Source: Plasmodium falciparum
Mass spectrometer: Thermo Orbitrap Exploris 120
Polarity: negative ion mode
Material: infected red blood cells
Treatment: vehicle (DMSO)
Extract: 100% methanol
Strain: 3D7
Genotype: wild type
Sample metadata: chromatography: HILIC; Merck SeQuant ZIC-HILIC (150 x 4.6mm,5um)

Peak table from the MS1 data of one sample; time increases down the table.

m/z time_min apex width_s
741.497 12.32 1.1e5 8
570.772 12.32 1.1e5 7
760.697 12.32 9.7e4 4
767.694 12.32 8.9e4 4
614.762 12.32 8.3e4 4
707.715 12.32 7.1e4 4
481.791 12.32 7.1e4 4
352.862 12.34 3.7e5 8
381.841 12.34 3.2e5 6
600.768 12.34 2.7e5 7
518.806 12.34 2.7e5 7
434.823 12.34 2.7e5 6
198.936 12.34 2.5e5 16
494.803 12.34 2.4e5 7
728.714 12.34 1.9e5 7
238.929 12.34 1.7e5 16
695.741 12.34 1.7e5 5
401.837 12.34 1.5e5 6
578.785 12.34 1.4e5 6
713.730 12.34 1.3e5 5
512.813 12.34 1.2e5 7
308.885 12.34 1.1e5 6
684.750 12.34 1.1e5 6
516.785 12.34 1.0e5 6
717.723 12.34 9.5e4 5
465.824 12.34 9.5e4 6
622.750 12.34 8.7e4 7
381.863 12.34 8.2e4 7
547.785 12.34 8.1e4 5
611.759 12.34 7.9e4 4
132.868 12.34 7.8e4 11
454.820 12.34 7.6e4 5
405.844 12.35 4.3e5 8
319.876 12.35 3.8e5 7
706.732 12.35 2.4e5 7
372.858 12.35 2.4e5 7
834.678 12.35 1.8e5 7
699.734 12.35 1.6e5 6
447.836 12.35 1.5e5 7
593.770 12.35 1.5e5 6
476.815 12.35 9.3e4 4
507.815 12.35 8.6e4 5
788.694 12.35 8.3e4 5
458.826 12.37 5.6e5 9
304.901 12.37 4.8e5 16
688.743 12.37 1.8e5 6
606.782 12.37 1.6e5 8
635.761 12.37 1.4e5 6
582.779 12.37 1.3e5 6
1024.624 12.37 1.3e5 9
772.711 12.37 1.0e5 4
666.762 12.37 8.8e4 6
764.051 12.37 8.0e4 13
624.770 12.37 7.6e4 6
434.845 12.37 7.5e4 6
487.805 12.37 7.4e4 6
759.714 12.37 7.0e4 5
534.795 12.37 6.9e4 5
781.695 12.37 6.5e4 5
489.827 12.37 6.3e4 5
194.906 12.39 4.1e5 6
330.880 12.39 3.6e5 17
500.818 12.39 3.0e5 8
584.787 12.39 2.9e5 6
659.764 12.39 2.9e5 9
677.752 12.39 2.8e5 6
648.774 12.39 2.1e5 10
752.716 12.39 1.5e5 6
741.726 12.39 1.3e5 6
531.805 12.39 1.2e5 8
858.681 12.39 8.6e4 6
703.406 12.39 8.5e4 4
319.044 12.39 7.7e4 13
241.012 12.39 7.4e4 9
831.360 12.39 7.1e4 6
911.663 12.39 6.8e4 5
710.747 12.39 6.7e4 12
794.707 12.39 6.6e4 5
220.918 12.39 6.4e4 9
224.166 12.39 6.4e4 11
397.363 12.39 6.3e4 7
195.906 12.39 6.2e4 7
323.883 12.40 3.5e5 12
429.847 12.40 2.9e5 14
617.773 12.40 2.0e5 7
690.751 12.40 1.9e5 7
743.732 12.40 1.6e5 7
604.783 12.40 1.5e5 12
712.746 12.40 1.3e5 5
871.693 12.40 1.0e5 5
202.120 12.40 9.0e4 11
847.691 12.40 8.1e4 5
805.699 12.40 7.7e4 5
900.672 12.40 7.7e4 4
940.642 12.40 7.6e4 5
725.395 12.40 7.0e4 6
377.367 12.40 6.2e4 10
376.865 12.42 6.5e5 14
565.048 12.42 6.0e5 13
661.772 12.42 4.3e5 15
776.720 12.42 3.6e5 9
476.837 12.42 2.4e5 19
542.809 12.42 2.3e5 14
125.900 12.42 1.4e5 40
796.714 12.42 1.2e5 7
706.077 12.42 1.1e5 5
935.666 12.42 1.1e5 8
664.766 12.42 8.2e4 5
955.662 12.42 7.7e4 8
812.040 12.42 7.2e4 6
641.776 12.43 6.5e5 16
449.843 12.43 5.2e5 15
555.808 12.43 4.7e5 15
588.794 12.43 4.0e5 15
714.754 12.43 3.6e5 15
723.737 12.43 2.4e5 8
882.684 12.43 1.7e5 10
722.079 12.43 1.6e5 5
829.702 12.43 1.4e5 11
770.731 12.43 1.3e5 13
700.088 12.43 1.1e5 9
818.711 12.43 1.0e5 11
754.734 12.43 9.7e4 7
719.407 12.43 8.7e4 7
741.398 12.43 8.5e4 5
1004.649 12.43 8.2e4 6
790.050 12.43 8.1e4 6
343.879 12.43 7.3e4 12
402.995 12.43 6.9e4 10
450.345 12.43 6.2e4 13
123.902 12.45 3.8e5 31
587.030 12.45 2.7e5 13
860.701 12.45 2.4e5 11
680.768 12.45 1.9e5 13
577.803 12.45 1.5e5 11
757.400 12.45 1.5e5 10
828.043 12.45 1.3e5 7
735.409 12.45 1.3e5 8
725.758 12.45 1.2e5 12
115.003 12.45 1.1e5 11
831.723 12.45 1.1e5 5
597.799 12.45 8.9e4 11
806.052 12.45 8.9e4 11
902.679 12.45 8.9e4 11
715.256 12.45 7.9e4 12
898.684 12.45 7.8e4 9
825.371 12.45 7.0e4 6
630.994 12.45 7.0e4 9
915.705 12.45 6.9e4 5
99.009 12.45 6.9e4 17
778.741 12.45 6.9e4 6
931.337 12.45 6.3e4 5
482.829 12.46 3.9e5 12
608.790 12.46 3.0e5 15
630.785 12.46 2.9e5 11
906.686 12.46 2.2e5 16
820.718 12.46 1.9e5 15
966.666 12.46 1.7e5 12
914.688 12.46 1.7e5 16
873.701 12.46 1.5e5 16
686.757 12.46 1.2e5 10
841.374 12.46 1.2e5 9
934.008 12.46 7.8e4 8
801.224 12.46 7.1e4 13
853.704 12.48 2.6e5 15
773.402 12.48 2.4e5 15
738.081 12.48 2.0e5 16
667.438 12.48 1.5e5 16
609.012 12.48 1.1e5 12
876.695 12.48 1.0e5 14
695.260 12.48 8.6e4 16
982.660 12.48 8.5e4 8
912.017 12.48 8.4e4 10
947.339 12.48 8.3e4 7
385.870 12.48 8.1e4 9
809.058 12.48 7.5e4 10
907.189 12.48 7.5e4 10
723.426 12.48 7.5e4 6
822.723 12.48 7.3e4 14
969.329 12.48 6.7e4 7
672.776 12.48 6.3e4 5
694.758 12.49 4.7e5 17
988.648 12.49 4.0e5 13
747.740 12.49 3.7e5 15
767.735 12.49 2.9e5 13
950.009 12.49 1.9e5 15
822.054 12.49 1.8e5 13
716.089 12.49 1.5e5 12
1012.650 12.49 1.5e5 8
998.662 12.49 1.2e5 15
575.804 12.49 9.6e4 20
703.094 12.49 7.6e4 8
854.207 12.49 7.5e4 7
748.242 12.49 7.1e4 13
1017.979 12.49 6.4e4 5
800.722 12.51 3.0e5 16
959.669 12.51 2.7e5 11
702.759 12.51 2.5e5 14
808.723 12.51 2.2e5 17
751.411 12.51 1.8e5 21
